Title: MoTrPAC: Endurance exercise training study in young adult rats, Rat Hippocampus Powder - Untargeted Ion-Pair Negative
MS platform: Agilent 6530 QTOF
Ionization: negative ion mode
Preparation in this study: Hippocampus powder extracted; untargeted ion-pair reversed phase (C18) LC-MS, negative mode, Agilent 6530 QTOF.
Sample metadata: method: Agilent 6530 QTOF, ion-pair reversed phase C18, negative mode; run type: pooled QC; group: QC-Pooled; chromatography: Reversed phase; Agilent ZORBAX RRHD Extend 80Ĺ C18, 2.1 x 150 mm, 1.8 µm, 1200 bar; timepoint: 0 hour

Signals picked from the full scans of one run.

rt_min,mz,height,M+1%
8.55,61.011,2.2e3,-
8.55,80.445,2.0e3,-
8.55,61.855,2.0e3,-
8.55,79.150,1.8e3,-
8.55,100.808,1.7e3,-
8.55,81.871,1.7e3,-
8.55,89.649,1.6e3,-
8.55,749.039,1.6e3,-
8.55,63.133,1.6e3,-
8.55,100.872,1.6e3,-
8.55,60.905,1.5e3,-
8.55,127.363,1.5e3,-
8.55,91.609,1.3e3,-
8.55,89.698,1.3e3,-
8.55,102.368,1.3e3,-
8.55,60.787,1.2e3,-
8.55,472.086,1.2e3,-
8.55,65.151,1.1e3,-
8.55,107.576,1.1e3,-
8.55,430.063,1.0e3,-
8.57,731.077,4.4e3,34
8.57,61.697,3.1e3,-
8.57,1080.137,2.8e3,-
8.57,61.776,2.2e3,-
8.57,62.226,2.2e3,-
8.57,63.374,1.7e3,-
8.57,64.584,1.5e3,-
8.57,63.402,1.5e3,-
8.57,91.700,1.5e3,-
8.57,91.887,1.3e3,-
8.57,1071.654,1.3e3,-
8.57,80.387,1.3e3,-
8.57,76.129,1.2e3,-
8.57,125.869,1.2e3,-
8.57,61.378,1.2e3,-
8.57,125.729,1.1e3,-
8.57,53.004,1.1e3,-
8.57,51.228,1.0e3,-
8.58,1070.149,4.8e3,86
8.58,1081.139,4.5e3,-
8.58,1096.102,3.9e3,48
8.58,504.046,3.7e3,-
8.58,1160.138,3.7e3,-
8.58,1084.647,3.3e3,-
8.58,896.617,2.6e3,80
8.58,885.624,1.9e3,101
8.58,466.015,1.6e3,-
8.58,65.233,1.5e3,-
8.58,66.868,1.5e3,-
8.58,63.616,1.5e3,-
8.58,558.066,1.4e3,-
8.58,52.853,1.3e3,-
8.58,809.062,1.3e3,-
8.58,889.634,1.3e3,-
8.58,953.145,1.3e3,-
8.58,84.388,1.2e3,-
8.58,128.995,1.1e3,-
8.58,65.884,1.0e3,-
8.60,899.625,3.2e3,82
8.60,1182.122,2.5e3,48
8.60,1092.131,2.2e3,-
8.60,942.111,1.4e3,-
8.60,815.025,1.4e3,-
8.60,950.094,1.3e3,-
8.60,884.286,1.2e3,-
8.60,1092.628,1.2e3,-
8.62,606.085,4.0e3,-
8.62,1118.084,1.9e3,-
8.62,1164.106,1.8e3,-
8.62,608.031,1.7e3,-
8.62,453.015,1.7e3,-
8.62,509.995,1.4e3,-
8.62,511.065,1.4e3,-
8.62,507.019,1.4e3,-
8.62,795.066,1.3e3,-
8.62,1122.114,1.3e3,70
8.63,532.044,4.2e3,22
8.63,709.114,4.1e3,32
8.63,516.011,3.5e3,-
8.63,526.028,3.3e3,-
8.63,1106.127,2.7e3,46
8.63,816.048,2.7e3,35
8.63,819.087,2.4e3,-
8.63,568.046,2.0e3,-
8.63,529.004,1.7e3,-
8.63,1120.086,1.1e3,-
8.65,513.036,4.0e3,-
8.65,885.056,3.2e3,40
8.65,535.017,3.2e3,-
8.65,1185.094,2.2e3,-
8.65,835.057,1.8e3,-
8.65,964.012,1.6e3,32
8.65,915.106,1.5e3,-
8.65,822.059,1.5e3,-
8.65,614.045,1.4e3,-
8.65,937.091,1.4e3,-
8.65,617.020,1.4e3,-
8.65,901.028,1.3e3,-
8.65,753.061,1.2e3,-
8.67,557.281,1.9e3,38
